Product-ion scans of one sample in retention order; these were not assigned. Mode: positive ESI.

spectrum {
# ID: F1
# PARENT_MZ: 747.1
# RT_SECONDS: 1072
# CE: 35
peak_mz | RA
592.1 | 100
717.1 | 60
726.7 | 39
717.8 | 34
702.4 | 24
556.1 | 22
727.9 | 17
499.0 | 17
}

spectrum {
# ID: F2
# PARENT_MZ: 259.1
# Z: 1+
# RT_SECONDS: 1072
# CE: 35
peak_mz | RA
131.0 | 100
129.9 | 98
242.0 | 37
147.0 | 34
243.2 | 25
214.1 | 9
196.0 | 6
211.9 | 5
225.1 | 5
250.6 | 4
224.0 | 3
129.0 | 3
83.8 | 3
229.9 | 3
232.1 | 3
}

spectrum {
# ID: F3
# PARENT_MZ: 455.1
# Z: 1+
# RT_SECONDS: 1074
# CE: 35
peak_mz | RA
326.1 | 100
437.0 | 69
358.2 | 17
437.9 | 13
156.0 | 12
364.9 | 12
199.0 | 10
393.4 | 10
324.8 | 9
418.2 | 9
359.2 | 9
431.9 | 7
426.6 | 7
305.8 | 7
339.2 | 7
425.2 | 6
292.2 | 6
343.8 | 6
409.5 | 6
284.3 | 6
246.0 | 5
176.3 | 5
251.9 | 4
419.2 | 3
269.2 | 3
290.2 | 3
199.9 | 3
}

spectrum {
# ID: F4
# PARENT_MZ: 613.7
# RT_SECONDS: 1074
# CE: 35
peak_mz | RA
484.2 | 100
355.1 | 57
595.3 | 15
356.3 | 8
284.1 | 8
468.8 | 7
515.8 | 7
533.1 | 7
175.1 | 5
538.2 | 4
485.3 | 4
339.9 | 4
592.8 | 4
466.4 | 3
468.2 | 2
567.2 | 2
}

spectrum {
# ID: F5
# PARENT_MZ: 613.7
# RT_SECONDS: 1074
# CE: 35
peak_mz | RA
355.0 | 100
484.1 | 94
595.2 | 36
533.1 | 20
485.2 | 13
466.3 | 12
517.1 | 8
516.0 | 8
596.2 | 7
209.0 | 4
356.4 | 4
358.0 | 4
451.4 | 4
175.3 | 4
437.9 | 4
300.0 | 4
481.5 | 4
501.8 | 4
307.9 | 3
539.0 | 3
371.2 | 3
450.7 | 3
311.0 | 2
425.2 | 2
338.1 | 2
592.8 | 2
}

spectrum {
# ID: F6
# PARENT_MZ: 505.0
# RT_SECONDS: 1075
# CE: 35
peak_mz | RA
375.9 | 100
429.1 | 5
487.2 | 3
411.2 | 3
313.3 | 2
330.1 | 2
}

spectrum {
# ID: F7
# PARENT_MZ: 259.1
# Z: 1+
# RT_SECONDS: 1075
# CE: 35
peak_mz | RA
130.9 | 100
129.9 | 98
147.0 | 32
242.0 | 32
243.1 | 26
196.0 | 6
214.1 | 6
171.0 | 6
232.2 | 5
84.0 | 4
212.1 | 4
250.7 | 3
215.1 | 2
230.0 | 2
184.8 | 2
}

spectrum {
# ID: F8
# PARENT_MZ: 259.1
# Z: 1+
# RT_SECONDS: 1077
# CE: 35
peak_mz | RA
129.9 | 100
}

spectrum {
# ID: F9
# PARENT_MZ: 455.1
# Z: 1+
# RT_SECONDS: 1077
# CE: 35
peak_mz | RA
326.1 | 100
437.3 | 19
325.2 | 16
263.1 | 11
392.9 | 10
424.8 | 9
272.0 | 9
308.2 | 9
274.4 | 8
409.1 | 7
335.1 | 7
269.1 | 7
156.0 | 7
344.0 | 6
246.1 | 6
135.9 | 5
355.1 | 5
327.5 | 5
391.3 | 4
413.8 | 4
230.0 | 4
434.8 | 4
338.7 | 4
436.1 | 3
390.6 | 3
362.9 | 3
152.0 | 3
380.5 | 2
321.2 | 2
}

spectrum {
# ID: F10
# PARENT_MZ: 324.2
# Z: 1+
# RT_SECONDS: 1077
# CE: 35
peak_mz | RA
268.1 | 100
314.9 | 4
212.1 | 3
}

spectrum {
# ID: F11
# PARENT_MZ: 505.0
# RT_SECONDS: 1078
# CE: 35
peak_mz | RA
376.0 | 100
429.2 | 7
411.4 | 4
358.0 | 4
330.3 | 4
487.1 | 3
276.9 | 2
}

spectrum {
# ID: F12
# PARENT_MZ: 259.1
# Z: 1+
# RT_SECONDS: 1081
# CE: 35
peak_mz | RA
129.8 | 100
}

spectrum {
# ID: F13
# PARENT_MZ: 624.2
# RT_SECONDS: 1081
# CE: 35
peak_mz | RA
606.6 | 100
588.7 | 56
494.9 | 35
426.8 | 26
294.7 | 24
456.8 | 22
518.7 | 14
324.7 | 11
587.8 | 11
604.7 | 8
474.7 | 7
422.6 | 6
526.9 | 6
549.8 | 6
368.2 | 5
265.1 | 4
287.8 | 4
427.4 | 4
605.4 | 3
331.6 | 3
313.3 | 3
476.3 | 3
589.3 | 3
486.8 | 3
295.4 | 2
}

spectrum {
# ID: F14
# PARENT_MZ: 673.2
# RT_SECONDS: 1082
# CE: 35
peak_mz | RA
511.1 | 100
577.8 | 64
510.0 | 55
428.9 | 50
387.3 | 50
543.9 | 45
540.8 | 41
194.9 | 39
610.0 | 35
482.1 | 32
414.8 | 31
389.2 | 31
244.1 | 30
653.3 | 27
460.4 | 25
346.1 | 21
655.2 | 21
427.3 | 17
638.3 | 12
}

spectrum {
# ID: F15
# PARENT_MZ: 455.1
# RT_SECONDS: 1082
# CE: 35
peak_mz | RA
326.0 | 100
437.2 | 62
437.9 | 49
380.3 | 35
425.0 | 25
328.2 | 25
357.2 | 20
330.0 | 19
251.1 | 18
312.9 | 12
408.3 | 11
207.9 | 10
436.5 | 10
247.9 | 10
423.1 | 7
420.1 | 6
417.6 | 6
270.2 | 5
155.1 | 4
230.2 | 4
223.1 | 4
319.8 | 4
409.2 | 4
279.3 | 4
411.3 | 3
342.1 | 3
368.4 | 3
}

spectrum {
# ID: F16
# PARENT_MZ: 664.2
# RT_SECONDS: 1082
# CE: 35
peak_mz | RA
364.8 | 100
628.5 | 75
264.9 | 43
634.3 | 36
542.2 | 28
382.4 | 26
462.4 | 24
461.1 | 23
254.8 | 23
524.2 | 22
306.7 | 20
421.6 | 20
627.5 | 20
535.1 | 16
381.5 | 15
475.0 | 14
418.7 | 14
472.0 | 14
454.2 | 13
583.7 | 13
403.0 | 12
552.0 | 11
557.9 | 11
593.0 | 10
323.2 | 10
463.7 | 10
629.3 | 9
439.1 | 9
363.6 | 9
496.7 | 9
482.9 | 9
460.1 | 8
255.5 | 8
501.5 | 7
356.0 | 3
}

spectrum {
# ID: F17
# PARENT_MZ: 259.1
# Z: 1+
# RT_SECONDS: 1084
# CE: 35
peak_mz | RA
129.9 | 100
}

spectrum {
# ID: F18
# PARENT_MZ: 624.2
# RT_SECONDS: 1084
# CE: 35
peak_mz | RA
606.1 | 100
588.8 | 89
495.0 | 36
426.9 | 34
606.9 | 34
456.8 | 25
474.9 | 19
426.2 | 16
325.1 | 12
444.8 | 12
295.0 | 11
336.6 | 10
265.0 | 10
587.9 | 9
462.3 | 7
294.2 | 7
342.4 | 5
229.1 | 5
431.2 | 5
531.9 | 4
451.0 | 3
473.9 | 3
276.9 | 3
419.0 | 3
229.8 | 3
432.0 | 2
577.9 | 2
}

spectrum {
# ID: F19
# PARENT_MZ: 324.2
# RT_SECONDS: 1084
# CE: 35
peak_mz | RA
268.1 | 100
314.7 | 5
212.0 | 3
315.3 | 2
}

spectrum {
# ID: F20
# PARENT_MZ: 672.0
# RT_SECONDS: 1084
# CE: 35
peak_mz | RA
481.1 | 100
492.2 | 23
510.2 | 14
523.5 | 10
644.2 | 10
410.2 | 9
421.1 | 8
611.0 | 8
529.2 | 8
360.0 | 8
596.0 | 7
501.2 | 6
539.9 | 6
573.3 | 6
543.2 | 6
443.2 | 6
541.3 | 6
306.8 | 6
639.1 | 5
213.1 | 5
334.0 | 5
479.9 | 5
519.2 | 5
579.3 | 4
542.2 | 3
387.2 | 3
607.3 | 3
478.2 | 2
}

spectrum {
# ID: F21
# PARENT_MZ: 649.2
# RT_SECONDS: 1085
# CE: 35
peak_mz | RA
631.2 | 100
533.7 | 32
520.1 | 29
321.7 | 25
294.8 | 21
447.0 | 20
324.8 | 19
451.9 | 16
457.2 | 16
477.9 | 16
602.9 | 16
388.2 | 15
285.2 | 12
425.0 | 11
612.1 | 11
525.9 | 11
537.2 | 8
241.1 | 8
276.0 | 6
}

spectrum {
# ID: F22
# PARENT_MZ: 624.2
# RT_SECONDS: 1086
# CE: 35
peak_mz | RA
606.8 | 100
588.7 | 62
426.8 | 53
295.0 | 40
474.9 | 31
342.9 | 27
324.8 | 25
456.9 | 20
494.9 | 20
605.5 | 18
431.9 | 12
589.5 | 12
259.0 | 11
444.4 | 11
559.7 | 11
606.1 | 7
300.4 | 5
478.1 | 5
473.2 | 5
456.2 | 5
431.0 | 5
526.4 | 4
586.0 | 4
265.0 | 4
282.7 | 4
549.7 | 3
492.9 | 3
564.0 | 3
578.0 | 2
332.2 | 2
241.0 | 2
}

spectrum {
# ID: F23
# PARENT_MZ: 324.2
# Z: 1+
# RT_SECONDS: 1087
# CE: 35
peak_mz | RA
268.1 | 100
212.1 | 3
314.6 | 3
315.3 | 2
}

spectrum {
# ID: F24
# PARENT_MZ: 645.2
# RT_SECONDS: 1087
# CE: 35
peak_mz | RA
516.1 | 100
387.2 | 45
585.1 | 42
627.2 | 27
513.2 | 25
555.1 | 14
570.2 | 6
498.4 | 4
599.0 | 4
608.2 | 3
486.6 | 2
352.9 | 2
}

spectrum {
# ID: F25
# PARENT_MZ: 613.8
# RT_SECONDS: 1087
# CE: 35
peak_mz | RA
484.2 | 100
355.1 | 99
595.3 | 43
596.1 | 27
356.1 | 25
485.1 | 21
515.9 | 13
421.0 | 8
499.1 | 7
340.2 | 5
371.1 | 5
364.1 | 5
450.8 | 5
579.0 | 5
497.4 | 5
466.3 | 4
539.1 | 4
569.2 | 4
175.2 | 4
385.1 | 3
358.9 | 3
225.0 | 3
593.1 | 3
357.2 | 3
231.0 | 3
538.2 | 2
536.2 | 2
}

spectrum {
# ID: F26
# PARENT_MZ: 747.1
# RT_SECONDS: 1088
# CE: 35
peak_mz | RA
650.5 | 100
682.2 | 93
555.0 | 88
667.6 | 88
703.2 | 77
624.0 | 42
616.7 | 41
613.8 | 34
648.3 | 32
453.6 | 27
}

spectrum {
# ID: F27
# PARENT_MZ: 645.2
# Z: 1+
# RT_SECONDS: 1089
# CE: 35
peak_mz | RA
516.0 | 100
387.0 | 89
585.2 | 40
513.2 | 34
627.2 | 24
555.1 | 9
412.9 | 6
482.9 | 5
305.3 | 4
453.0 | 4
387.6 | 4
308.3 | 3
484.2 | 3
441.2 | 3
335.4 | 2
435.1 | 2
418.1 | 2
474.1 | 2
411.3 | 2
241.1 | 2
409.2 | 2
}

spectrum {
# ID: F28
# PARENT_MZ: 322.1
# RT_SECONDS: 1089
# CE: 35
peak_mz | RA
130.0 | 100
192.9 | 43
176.0 | 30
304.1 | 18
258.0 | 11
303.3 | 5
189.0 | 4
247.0 | 3
}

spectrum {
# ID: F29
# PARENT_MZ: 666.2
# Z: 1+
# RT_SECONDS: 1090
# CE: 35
peak_mz | RA
622.6 | 100
531.9 | 90
462.3 | 88
326.9 | 74
648.1 | 74
306.8 | 73
455.8 | 69
519.4 | 68
284.8 | 60
604.1 | 60
518.8 | 58
516.6 | 54
551.1 | 54
586.8 | 52
631.1 | 44
309.0 | 44
231.1 | 40
382.3 | 39
421.5 | 36
440.8 | 35
648.9 | 33
438.3 | 32
307.7 | 29
255.2 | 24
456.7 | 21
402.7 | 20
474.3 | 20
490.2 | 18
459.1 | 18
}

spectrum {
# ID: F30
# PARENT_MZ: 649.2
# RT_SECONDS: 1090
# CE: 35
peak_mz | RA
459.0 | 100
457.2 | 74
502.5 | 67
520.1 | 63
503.7 | 61
567.4 | 54
630.6 | 47
517.2 | 43
553.1 | 37
631.2 | 32
485.4 | 31
550.8 | 31
519.0 | 27
628.9 | 27
556.0 | 26
213.1 | 25
517.9 | 24
230.8 | 24
306.0 | 19
440.9 | 19
465.1 | 19
612.8 | 17
276.2 | 14
576.5 | 14
418.2 | 11
605.9 | 9
}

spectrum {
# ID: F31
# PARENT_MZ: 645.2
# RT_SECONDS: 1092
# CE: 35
peak_mz | RA
387.0 | 100
516.1 | 97
585.1 | 79
513.1 | 61
627.3 | 35
483.0 | 8
555.1 | 8
498.1 | 7
449.9 | 6
586.2 | 6
525.2 | 6
564.6 | 6
441.3 | 5
287.7 | 4
471.2 | 3
599.0 | 3
609.1 | 2
546.8 | 2
464.9 | 2
}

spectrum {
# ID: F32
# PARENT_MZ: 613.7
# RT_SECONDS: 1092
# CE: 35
peak_mz | RA
484.1 | 100
355.2 | 52
594.9 | 20
485.1 | 10
466.2 | 7
515.1 | 6
451.2 | 6
595.8 | 5
409.4 | 5
256.2 | 5
208.9 | 5
512.3 | 4
561.1 | 4
421.1 | 4
403.4 | 3
495.0 | 3
506.1 | 3
356.1 | 3
534.2 | 2
520.0 | 2
286.0 | 2
262.0 | 2
}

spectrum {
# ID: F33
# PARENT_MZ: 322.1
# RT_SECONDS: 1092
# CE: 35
peak_mz | RA
129.9 | 100
192.9 | 47
176.0 | 34
304.1 | 19
258.1 | 11
188.9 | 5
247.0 | 4
303.3 | 4
}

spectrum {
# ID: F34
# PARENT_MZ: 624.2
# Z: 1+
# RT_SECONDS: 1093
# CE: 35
peak_mz | RA
607.7 | 100
495.8 | 79
589.9 | 48
457.9 | 44
543.7 | 44
426.6 | 36
456.8 | 34
307.8 | 34
476.2 | 32
325.0 | 24
609.1 | 23
474.7 | 16
313.2 | 15
529.1 | 13
551.8 | 13
427.4 | 11
505.3 | 10
295.7 | 10
545.2 | 9
588.3 | 8
365.1 | 8
589.1 | 7
318.0 | 7
391.4 | 7
294.9 | 5
294.2 | 5
450.1 | 4
}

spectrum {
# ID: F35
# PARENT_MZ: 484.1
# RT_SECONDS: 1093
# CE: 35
peak_mz | RA
355.1 | 100
466.3 | 3
409.2 | 3
}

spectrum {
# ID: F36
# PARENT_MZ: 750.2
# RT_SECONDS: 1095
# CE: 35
peak_mz | RA
621.1 | 100
558.3 | 65
685.8 | 46
560.0 | 46
573.9 | 40
253.9 | 37
603.1 | 27
255.0 | 20
411.0 | 17
729.6 | 15
455.5 | 14
731.4 | 12
403.5 | 11
588.1 | 9
469.7 | 8
618.2 | 8
386.1 | 8
}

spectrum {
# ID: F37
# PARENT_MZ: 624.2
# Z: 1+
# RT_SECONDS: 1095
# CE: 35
peak_mz | RA
607.5 | 100
589.9 | 95
496.0 | 63
294.7 | 36
532.7 | 34
475.5 | 26
608.1 | 21
457.8 | 21
474.4 | 20
452.9 | 19
476.2 | 18
343.0 | 16
434.9 | 15
264.8 | 15
463.4 | 14
588.6 | 14
428.3 | 11
342.3 | 10
296.0 | 10
325.9 | 8
571.0 | 6
433.2 | 6
362.2 | 5
544.9 | 5
}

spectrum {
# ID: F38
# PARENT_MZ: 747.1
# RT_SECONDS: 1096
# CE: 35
peak_mz | RA
605.9 | 100
585.2 | 88
729.1 | 67
505.4 | 60
404.8 | 60
554.1 | 49
484.0 | 45
554.8 | 39
710.4 | 28
649.1 | 25
299.2 | 12
}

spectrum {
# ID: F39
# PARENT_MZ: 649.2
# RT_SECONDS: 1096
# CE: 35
peak_mz | RA
364.8 | 100
603.0 | 80
560.2 | 80
325.4 | 77
556.5 | 64
602.2 | 52
501.0 | 51
630.0 | 41
551.3 | 38
517.2 | 37
496.6 | 37
460.9 | 36
631.1 | 35
488.1 | 35
356.2 | 34
279.2 | 30
258.2 | 29
457.3 | 28
426.9 | 27
284.8 | 26
543.6 | 26
516.5 | 23
520.2 | 22
389.9 | 21
559.3 | 21
374.3 | 20
629.0 | 19
474.7 | 19
621.8 | 18
}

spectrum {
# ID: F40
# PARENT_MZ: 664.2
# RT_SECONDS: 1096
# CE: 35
peak_mz | RA
628.1 | 100
628.9 | 94
364.9 | 80
535.0 | 76
264.9 | 41
438.6 | 35
374.1 | 32
646.6 | 29
455.1 | 26
542.1 | 22
524.2 | 21
518.3 | 20
480.4 | 18
566.4 | 17
307.0 | 15
198.7 | 14
324.9 | 14
229.2 | 13
350.7 | 12
457.0 | 11
264.1 | 11
502.1 | 10
478.6 | 10
255.2 | 10
500.2 | 10
323.1 | 10
247.0 | 9
619.9 | 9
461.3 | 9
615.2 | 8
426.4 | 8
287.0 | 8
558.1 | 8
402.8 | 6
402.1 | 5
344.5 | 4
}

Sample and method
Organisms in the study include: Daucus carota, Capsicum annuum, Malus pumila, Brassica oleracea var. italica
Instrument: LTQ-FT (Thermo Fisher Scientific)
This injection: tissue: stalk and floret; organism: Brassica oleracea var. italica; isolate: KDRI2022_SE62_KP002
Data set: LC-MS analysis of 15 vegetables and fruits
